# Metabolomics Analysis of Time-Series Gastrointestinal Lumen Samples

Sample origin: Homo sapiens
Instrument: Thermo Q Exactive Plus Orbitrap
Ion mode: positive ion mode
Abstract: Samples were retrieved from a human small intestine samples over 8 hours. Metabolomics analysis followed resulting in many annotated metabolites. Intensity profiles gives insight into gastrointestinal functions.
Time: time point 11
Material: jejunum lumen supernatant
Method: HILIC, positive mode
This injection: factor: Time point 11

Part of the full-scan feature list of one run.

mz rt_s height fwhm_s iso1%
270.156 347 6.4e5 4 -
253.129 347 5.4e5 4 9
481.328 347 2.8e6 3 31
498.261 347 2.0e6 2 29
245.060 347 1.9e6 5 10
742.465 347 1.1e6 2 39
462.323 347 1.0e6 3 31
337.188 347 1.0e6 3 -
446.291 347 8.9e5 3 26
585.267 347 7.9e5 3 30
278.162 347 6.4e5 3 -
214.036 347 5.2e5 6 -
337.224 347 5.1e5 3 -
307.177 347 4.8e5 2 -
118.065 348 2.6e6 5 -
120.081 348 1.2e6 3 12
480.333 348 8.6e5 5 -
222.113 348 7.6e5 9 16
290.117 348 6.3e5 5 -
90.092 349 3.1e6 2 4
627.388 349 1.6e6 3 41
243.135 349 7.8e5 6 16
613.386 349 7.4e5 2 46
501.337 349 2.9e6 2 27
483.326 349 1.4e6 2 24
484.310 349 9.7e5 2 24
579.278 350 1.1e6 2 25
627.304 350 6.5e5 2 -
430.296 350 5.3e5 3 29
122.097 350 3.2e6 5 -
90.092 350 3.0e6 2 4
271.130 350 2.8e6 3 12
74.097 350 1.7e6 7 -
466.317 350 1.1e6 3 28
480.310 350 9.1e5 2 -
238.108 350 7.2e5 3 12
340.161 350 6.4e5 3 -
166.087 350 5.0e5 16 -
165.103 351 1.5e6 3 9
312.130 351 1.5e6 3 11
102.128 351 9.3e5 2 -
399.323 351 8.2e5 2 22
528.319 351 2.6e6 3 31
702.420 351 1.1e6 3 32
546.256 351 6.2e5 2 30
200.092 351 4.4e5 3 -
126.066 351 2.2e6 1 11
478.294 352 2.9e6 2 26
208.097 352 9.5e5 5 12
242.114 352 1.4e6 3 11
467.298 352 7.0e5 2 -
548.345 352 5.2e5 2 27
232.155 353 3.2e6 3 12
260.161 353 2.0e6 2 12
70.065 353 1.3e6 2 8
498.290 353 5.4e5 3 35
395.291 353 6.7e5 2 26
277.167 353 6.2e5 2 -
401.338 353 6.1e5 2 26
247.167 353 5.2e5 30 -
122.097 354 3.1e6 8 -
112.087 354 2.6e6 3 5
70.065 354 2.2e6 2 5
118.086 354 6.6e5 21 -
591.369 354 5.9e5 3 35
244.098 354 4.9e5 33 20
158.118 354 5.4e5 3 -
137.142 354 4.5e5 3 -
180.102 355 1.6e6 3 11
560.346 355 1.2e6 3 33
505.242 355 8.3e5 2 25
303.196 355 5.0e5 2 -
376.224 355 4.4e5 20 -
340.188 355 4.4e5 10 -
369.119 355 1.7e6 25 -
177.055 355 1.6e6 12 11
285.186 355 7.0e5 2 24
402.309 356 1.6e6 3 20
166.073 356 9.9e5 3 -
389.313 356 8.1e5 3 20
214.033 356 5.6e5 3 -
388.293 356 4.7e5 3 -
438.240 356 7.5e5 2 22
687.503 356 4.7e5 2 38
214.102 357 9.1e5 9 -
203.151 357 4.6e5 3 -
277.119 357 7.6e5 3 11
476.279 357 4.5e5 2 -
241.204 358 2.2e6 2 26
74.097 358 1.9e6 10 -
506.309 358 7.8e5 3 27
204.066 359 9.9e5 2 14
189.160 359 8.1e5 3 -
83.061 359 2.2e6 2 -
508.313 359 1.2e6 3 28
210.113 359 9.4e5 5 12
512.336 359 8.1e5 2 26
513.268 359 5.3e5 2 -
468.251 359 4.4e5 2 -
112.051 360 2.1e6 3 5
357.301 360 1.7e6 2 23
699.437 360 1.1e6 2 28
352.167 360 1.1e6 3 22
703.389 360 7.1e5 2 -
491.286 360 5.5e5 3 -
192.102 360 4.3e5 4 -
122.097 360 2.8e6 13 -
271.082 360 6.0e5 3 15
83.061 361 2.1e6 3 -
448.307 361 1.6e6 3 30
511.376 361 7.4e5 3 31
134.118 361 6.9e5 3 -
572.272 361 6.1e5 2 32
514.285 361 1.8e6 2 30
77.039 361 1.6e6 25 -
531.311 361 1.6e6 2 30
483.344 361 9.9e5 3 30
346.223 361 8.9e5 3 20
500.346 362 2.1e6 2 23
724.450 362 1.2e6 3 52
245.227 362 1.1e6 2 -
679.391 362 1.0e6 2 35
499.328 362 1.0e6 2 -
77.378 362 1.0e6 2 -
661.381 362 5.9e5 2 -
517.338 362 5.1e5 2 27
701.374 362 1.9e6 3 37
440.232 362 6.7e5 2 -
222.077 362 5.4e5 4 16
74.060 362 5.3e5 3 -
214.030 363 4.7e5 7 -
214.144 363 4.4e5 5 -
402.309 363 6.9e5 3 18
199.108 363 5.1e5 3 -
353.270 363 2.3e6 2 18
450.162 363 1.2e6 2 20
699.358 363 1.1e6 2 -
478.193 363 8.4e5 2 27
88.112 363 7.1e5 13 -
83.061 364 2.1e6 2 6
110.060 364 1.6e6 4 -
102.128 364 8.8e5 15 -
220.098 364 5.0e5 3 -
528.264 365 2.5e6 3 33
264.146 365 2.0e6 3 10
304.188 365 1.2e6 3 13
147.077 365 8.0e5 3 -
545.291 365 7.4e5 2 35
316.130 365 5.0e5 3 25
310.177 365 3.2e6 3 17
140.071 365 3.1e6 4 9
508.313 365 6.6e5 2 37
208.097 366 2.1e6 3 10
701.374 366 2.1e6 2 34
263.238 366 1.7e6 2 23
323.172 366 1.2e6 3 14
724.450 366 1.0e6 2 36
309.157 366 1.0e6 3 -
337.275 366 7.2e5 2 -
130.050 366 6.5e5 3 -
147.044 366 6.3e5 2 -
168.102 366 1.5e6 4 10
588.362 366 6.2e5 2 25
417.333 366 5.0e5 2 -
74.097 367 2.3e6 8 -
83.061 367 2.1e6 11 -
415.292 367 1.0e6 2 23
492.188 367 9.3e5 3 30
672.419 367 6.2e5 2 35
271.082 367 5.3e5 3 7
235.120 367 1.9e6 3 12
74.097 368 2.3e6 3 -
694.403 368 1.0e6 3 42
228.098 368 2.2e6 3 13
455.190 368 2.0e6 2 22
282.146 368 1.4e6 3 12
344.208 368 6.5e5 3 21
484.292 368 5.9e5 3 39
88.076 369 2.6e6 3 -
218.187 369 9.4e5 4 12
336.145 369 5.5e5 2 -
161.093 369 2.4e6 3 7
144.983 369 1.6e6 11 -
494.295 369 4.9e5 2 30
547.343 370 2.8e6 2 29
257.187 370 1.6e6 3 17
254.103 370 1.4e6 3 11
530.316 370 1.3e6 2 35
144.066 370 8.8e5 3 -
512.305 370 7.2e5 2 31
516.301 370 1.5e6 3 30
416.317 370 9.4e5 3 25
498.290 370 9.0e5 3 -
414.177 370 8.2e5 12 -
434.328 370 7.5e5 2 23
301.156 370 6.7e5 3 18
291.146 370 6.6e5 2 -
406.235 370 6.0e5 5 38
480.279 370 4.4e5 2 35
273.145 371 8.7e5 3 13
